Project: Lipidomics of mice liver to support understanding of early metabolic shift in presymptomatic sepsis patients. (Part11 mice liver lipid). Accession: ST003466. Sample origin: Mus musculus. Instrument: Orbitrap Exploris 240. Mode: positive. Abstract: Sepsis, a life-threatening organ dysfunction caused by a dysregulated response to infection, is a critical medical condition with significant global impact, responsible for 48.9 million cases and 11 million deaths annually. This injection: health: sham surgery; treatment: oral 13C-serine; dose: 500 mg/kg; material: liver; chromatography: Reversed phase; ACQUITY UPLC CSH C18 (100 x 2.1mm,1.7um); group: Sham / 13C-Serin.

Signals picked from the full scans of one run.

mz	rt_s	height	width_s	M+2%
836.199	298	3.4e5	6	65
282.905	298	3.2e5	79	-
645.476	298	3.1e5	6	-
430.988	298	1.5e5	5	-
519.139	300	2.1e5	5	32
754.538	300	9.9e5	7	15
878.569	302	8.0e5	5	21
786.507	302	3.3e5	5	14
469.365	306	3.7e5	5	-
470.369	306	2.2e5	7	-
429.373	306	6.1e5	5	12
772.549	306	2.6e5	6	25
448.391	306	1.6e5	5	-
590.481	307	1.4e5	6	-
535.170	309	1.5e5	5	38
778.538	309	1.4e6	7	-
788.544	311	5.4e5	6	-
900.559	311	2.8e5	6	21
672.454	311	1.3e5	14	-
678.532	313	2.9e5	8	14
627.424	314	1.9e5	7	-
650.501	314	1.4e5	6	-
686.182	315	7.5e5	5	47
669.155	315	2.7e5	5	48
645.475	315	2.2e5	5	-
714.214	315	1.5e5	5	-
802.536	316	3.7e5	7	-
804.227	317	8.0e5	5	60
783.110	317	6.6e5	5	61
767.135	317	6.0e5	5	54
818.241	317	3.3e5	6	-
819.243	317	3.0e5	6	41
612.200	318	1.8e5	7	-
445.120	319	3.4e5	11	27
701.559	319	2.4e5	7	-
790.557	319	1.9e5	7	-
613.201	319	1.3e5	5	-
462.147	319	6.2e5	7	27
830.494	319	2.2e5	6	-
826.536	320	2.7e5	7	-
846.460	320	1.4e5	6	-
836.522	321	2.0e5	6	22
426.431	321	1.5e5	5	-
876.551	322	1.9e5	5	-
762.507	323	2.9e5	7	22
704.520	323	2.1e5	15	-
690.269	323	1.4e5	15	-
698.274	324	1.3e6	5	36
593.158	324	7.0e5	5	-
940.229	324	2.4e5	5	73
203.086	324	2.1e5	9	-
914.347	324	1.7e5	16	-
691.171	324	1.7e5	5	-
934.029	324	1.3e5	17	-
912.197	325	5.2e5	5	66
594.158	325	4.5e5	5	21
684.454	325	3.2e5	5	-
726.305	325	2.4e5	5	43
611.365	325	1.8e5	5	-
355.070	325	1.8e5	5	-
712.292	325	1.6e5	5	48
968.260	325	1.3e5	7	64
716.229	327	2.6e5	5	48
419.315	328	1.3e5	9	-
557.457	329	1.8e5	6	-
630.546	329	1.5e5	6	-
837.621	330	1.8e5	7	-
880.582	330	1.5e5	7	-
859.533	331	8.3e5	6	22
599.504	331	5.9e5	6	12
754.538	331	1.3e6	7	15
881.515	331	8.1e5	5	14
897.481	331	4.4e5	5	19
903.498	331	1.9e5	6	23
767.136	331	1.9e5	5	56
965.467	331	1.7e5	6	-
736.491	331	1.4e5	5	-
790.212	332	1.0e6	5	55
762.180	332	9.9e5	5	53
818.241	332	3.0e5	5	60
804.226	332	2.7e5	5	59
783.110	332	1.7e5	7	65
517.903	333	5.8e5	5	-
1034.798	333	1.3e5	6	-
738.506	337	5.6e5	7	17
768.555	337	2.8e5	9	-
613.201	338	1.7e5	8	-
969.260	339	2.2e5	7	-
982.508	339	2.1e5	6	-
916.195	339	1.4e5	7	-
971.259	339	1.3e5	5	-
915.197	339	2.6e5	7	-
719.540	339	2.0e5	12	-
724.034	339	1.3e5	3	-
912.197	340	6.2e5	7	77
774.564	340	5.2e5	6	18
941.230	340	5.2e5	4	36
940.229	340	4.6e5	5	-
612.200	340	3.2e5	7	-
726.530	340	3.0e5	5	-
868.525	340	2.9e5	6	40
723.864	340	1.5e5	5	-
435.264	340	1.5e5	7	-
986.531	340	1.3e5	7	-
371.240	340	3.4e5	8	-
203.086	340	2.6e5	10	-
968.262	340	2.4e5	6	-
434.762	340	1.6e5	7	-
806.494	340	1.3e5	7	-
698.499	341	5.2e5	6	15
885.550	341	4.4e5	6	23
625.520	341	2.8e5	6	-
920.540	341	2.2e5	5	-
719.289	341	1.3e5	12	-
452.395	341	1.3e5	75	-
933.694	341	1.3e5	9	-
907.532	342	3.6e5	7	-
575.503	342	2.4e5	7	-
923.497	342	1.9e5	7	-
742.539	342	1.7e5	6	-
748.213	342	1.5e5	12	-
784.516	342	1.2e6	6	28
754.565	342	4.3e5	6	-
835.534	342	4.0e5	6	-
802.535	342	3.8e5	6	-
274.274	342	2.3e5	76	-
228.105	342	1.8e5	77	-
354.285	342	1.6e5	9	-
727.533	342	1.5e5	5	-
748.379	342	1.4e5	9	-
873.480	342	1.4e5	6	-
576.508	343	1.8e5	5	-
742.245	344	8.7e5	6	50
812.523	344	5.1e5	7	20
714.214	344	2.8e5	6	40
857.515	344	2.2e5	6	-
733.705	344	1.5e5	6	-
953.377	344	1.3e5	4	-
752.521	344	2.7e5	7	-
864.231	344	2.2e5	5	-
953.041	344	1.6e5	18	-
731.201	344	1.5e5	7	-
836.199	345	5.6e5	7	66
865.231	345	2.0e5	5	-
496.421	345	1.6e5	77	-
426.343	345	1.3e5	74	-
765.559	346	1.6e5	5	-
826.536	346	1.6e5	7	-
716.521	346	1.3e5	7	-
557.457	347	2.9e5	7	-
940.228	348	5.8e5	7	72
912.197	349	9.9e5	6	69
968.260	349	4.7e5	6	76
955.244	349	1.3e5	7	50
954.244	349	1.3e5	7	-
944.227	350	1.4e5	6	-
689.559	351	3.8e5	7	16
445.120	351	1.5e5	7	-
810.528	351	1.4e5	9	-
371.101	352	3.6e5	8	26
654.247	352	4.9e5	5	46
878.575	353	4.9e5	7	20
883.531	353	1.4e5	6	-
517.903	354	2.6e5	6	-
814.535	354	1.5e5	7	-
762.180	358	1.1e6	7	56
783.111	358	1.4e5	7	-
818.241	358	1.3e5	5	-
790.212	358	6.3e5	7	56
804.225	358	1.8e5	6	70
784.110	358	1.3e5	6	34
593.157	359	2.5e5	6	39
840.506	359	2.4e5	7	-
592.494	360	1.8e5	11	-
245.100	360	1.3e5	69	-
361.366	360	1.3e5	73	-
620.525	361	2.6e5	7	-
371.240	362	4.1e5	12	-
597.449	362	2.3e5	5	-
648.556	362	1.9e5	7	-
613.422	362	1.9e5	3	-
634.541	362	1.3e5	5	-
810.504	362	5.5e5	9	-
236.168	362	2.1e5	6	-
598.453	362	1.9e5	5	-
512.416	362	1.9e5	74	-
832.485	362	1.8e5	4	-
748.310	362	1.4e5	5	-
778.536	363	1.3e6	12	-
890.522	363	5.3e5	9	-
958.509	363	3.1e5	6	-
350.254	363	1.8e5	8	-
733.801	363	1.7e5	2	-
844.525	364	1.1e6	5	37
802.536	364	9.0e5	6	-
896.540	364	4.8e5	5	-
730.245	364	3.5e5	6	-
962.531	364	3.0e5	5	-
990.526	364	2.9e5	4	-
794.509	364	2.8e5	5	-
422.762	364	2.5e5	5	-
716.437	364	1.9e5	3	-
826.472	364	1.7e5	6	-
856.584	364	7.2e5	7	-
595.137	364	5.1e5	7	-
687.184	364	4.9e5	6	-
596.136	364	3.4e5	5	-
848.516	364	1.9e5	10	-
779.539	365	5.4e5	14	-
723.142	365	2.8e5	5	-
725.141	365	1.9e5	3	-
685.187	365	6.6e5	7	-
686.186	365	6.4e5	6	-
760.564	366	3.9e5	5	-
285.010	367	3.7e5	6	-
482.405	367	2.4e5	113	-
875.178	367	5.8e5	8	-
389.397	367	4.3e5	11	-
227.450	367	4.2e5	8	-
268.979	367	3.6e5	7	-
445.120	367	3.2e5	9	-
817.212	368	1.3e6	6	38
864.266	368	8.7e5	7	-
355.070	368	7.2e5	7	-
876.265	368	5.5e5	3	-
857.202	368	5.3e5	5	-
225.043	368	4.6e5	6	-
304.300	368	2.9e5	14	-
877.262	369	1.3e6	7	-
851.335	369	8.3e5	5	-
299.062	369	6.1e5	6	-
359.028	369	5.4e5	6	-
212.566	369	3.9e5	7	-
212.816	369	3.1e5	5	-
891.277	369	8.8e5	8	-
865.267	369	8.5e5	5	-
371.101	369	3.4e5	9	-
770.230	369	2.8e5	4	-
570.458	369	2.6e5	6	-
213.065	369	2.4e5	5	-
816.214	370	1.3e6	6	-
764.546	370	5.5e5	6	-
762.820	370	3.9e5	5	-
572.437	371	2.8e5	5	-
718.537	371	1.9e5	10	-
361.366	372	2.3e5	3	-
288.922	373	3.6e5	14	-
598.453	373	1.4e5	6	-
557.455	373	1.4e5	6	-
418.880	373	1.3e5	7	-
654.246	373	2.2e5	5	-
480.850	374	1.3e5	4	-
519.139	375	2.7e5	7	-
376.295	375	1.8e5	5	-
609.189	375	1.6e5	5	-
582.473	375	6.5e5	6	-
751.582	375	4.3e5	5	-
723.143	377	1.3e6	7	63
744.261	377	1.2e6	6	56
707.169	377	5.3e5	6	-
496.420	377	1.9e5	10	-
242.121	377	1.8e5	29	-
790.561	377	1.7e5	4	-
595.137	377	1.3e6	6	37
758.277	377	2.8e5	7	-
563.073	377	1.7e5	6	-
892.540	377	1.4e5	6	-
543.340	377	1.4e5	5	-
934.511	378	3.9e5	8	-
475.741	378	2.3e5	7	-
716.230	378	2.0e5	7	-
992.739	378	2.0e5	9	-
717.229	378	1.8e5	4	-
760.221	378	1.7e5	9	-
779.539	378	1.6e5	5	-
850.545	378	1.5e5	7	-
708.170	379	4.0e5	7	-
839.199	379	3.4e5	7	-
912.197	379	2.8e5	7	-
801.543	379	2.6e5	7	-
862.508	379	2.5e5	6	74
840.626	379	2.0e5	4	-
388.254	379	2.0e5	30	-
918.482	379	1.9e5	7	-
835.537	379	1.7e5	3	-
227.452	379	1.6e5	5	-
654.332	379	1.5e5	5	-
694.516	379	1.5e5	8	-
862.021	379	1.3e5	7	-
820.525	379	1.4e6	5	23
726.530	379	1.2e6	6	17
750.507	379	9.8e5	7	-
866.523	379	9.1e5	7	19
890.576	379	5.7e5	6	-
872.539	379	5.5e5	6	28
864.230	379	4.5e5	4	67
740.547	379	4.3e5	7	-
410.762	379	3.8e5	8	-
681.471	379	3.7e5	6	-
777.401	379	2.6e5	5	-
1002.499	379	2.3e5	7	-
820.173	379	2.3e5	4	-
889.525	379	2.2e5	6	-
902.519	379	2.2e5	8	-
924.500	379	1.9e5	5	-
996.479	379	1.9e5	8	-
452.394	379	1.8e5	9	-
777.333	379	1.3e5	7	-
836.199	380	9.6e5	6	65
938.531	380	3.9e5	6	49
805.051	380	3.7e5	5	-
856.491	380	3.4e5	6	-
966.527	380	2.6e5	7	-
769.897	380	1.9e5	10	-
760.463	380	1.8e5	7	-
793.560	380	1.8e5	6	-
584.474	380	1.7e5	8	-
368.425	380	1.5e5	30	-
227.175	380	1.3e5	18	-
790.533	381	3.0e5	5	-
745.879	381	2.2e5	4	-
819.171	381	2.1e5	3	-
913.200	381	1.9e5	8	-
840.196	381	1.6e5	7	-
513.321	381	1.6e5	5	-
914.198	381	1.8e5	4	-
810.602	381	1.6e5	3	-
748.308	381	1.3e5	7	-
440.358	382	2.0e5	27	-
730.536	382	1.7e5	3	-
763.071	382	2.1e5	4	-
274.274	382	2.0e5	30	-
714.507	383	1.0e6	7	-
450.431	385	2.8e5	6	-
762.562	385	1.6e5	4	-
856.584	385	1.5e5	9	-
628.216	386	3.7e5	10	-
522.150	386	2.3e5	7	29
654.246	386	1.3e5	9	-
761.201	387	1.6e5	7	-
760.199	388	2.0e5	6	-
626.216	388	8.8e5	11	-
560.902	388	1.8e5	9	-
629.216	389	1.5e5	10	-
786.504	390	4.7e5	7	-
426.342	390	1.6e5	26	-
808.486	390	1.5e5	6	-
540.448	391	1.6e5	22	-
870.457	391	1.5e5	6	-
802.472	391	1.3e5	6	-
671.174	392	2.0e5	6	-
755.388	392	1.4e5	5	-
758.276	392	8.4e5	7	59
652.146	392	2.8e5	6	-
612.163	392	2.0e5	7	-
774.251	392	1.7e5	3	-
777.573	392	1.5e5	12	-
690.502	392	1.4e5	7	-
418.880	392	1.3e5	18	-
685.186	393	9.7e5	7	-
686.188	393	7.6e5	7	-
728.230	393	7.5e5	6	-
716.229	393	5.9e5	6	45
579.105	393	3.0e5	7	35
840.507	393	1.9e5	7	-
228.105	393	1.7e5	30	-
769.140	393	1.4e5	5	-
470.369	393	1.3e5	21	-
687.185	394	5.8e5	7	22
651.145	394	3.8e5	5	-
563.074	394	3.5e5	7	41
350.254	394	1.5e5	28	-
684.203	394	1.4e5	3	-
655.194	394	1.3e5	5	-
798.529	394	4.0e5	6	-
376.396	394	2.1e5	4	-
731.537	394	2.0e5	9	-
736.240	394	1.4e5	8	-
361.366	394	1.4e5	20	-
814.537	395	3.0e5	12	-
828.505	395	1.3e5	6	-
570.547	396	1.4e6	6	-
742.561	396	7.7e5	6	-
882.600	396	4.3e5	6	32
816.584	396	3.7e5	5	-
722.512	396	1.8e5	5	-
804.489	396	1.6e5	15	-
778.535	396	1.1e6	9	-
788.520	396	5.5e5	5	-
799.532	396	2.9e5	5	-
914.197	396	2.7e5	7	-
912.197	396	2.3e5	9	-
913.199	396	2.1e5	8	-
414.746	396	1.5e5	3	-
397.754	397	3.4e5	5	-
338.342	397	2.5e5	7	-
824.542	397	2.0e5	5	-
978.761	397	2.0e5	7	-
401.738	398	2.7e5	5	-
236.168	398	2.6e5	8	-
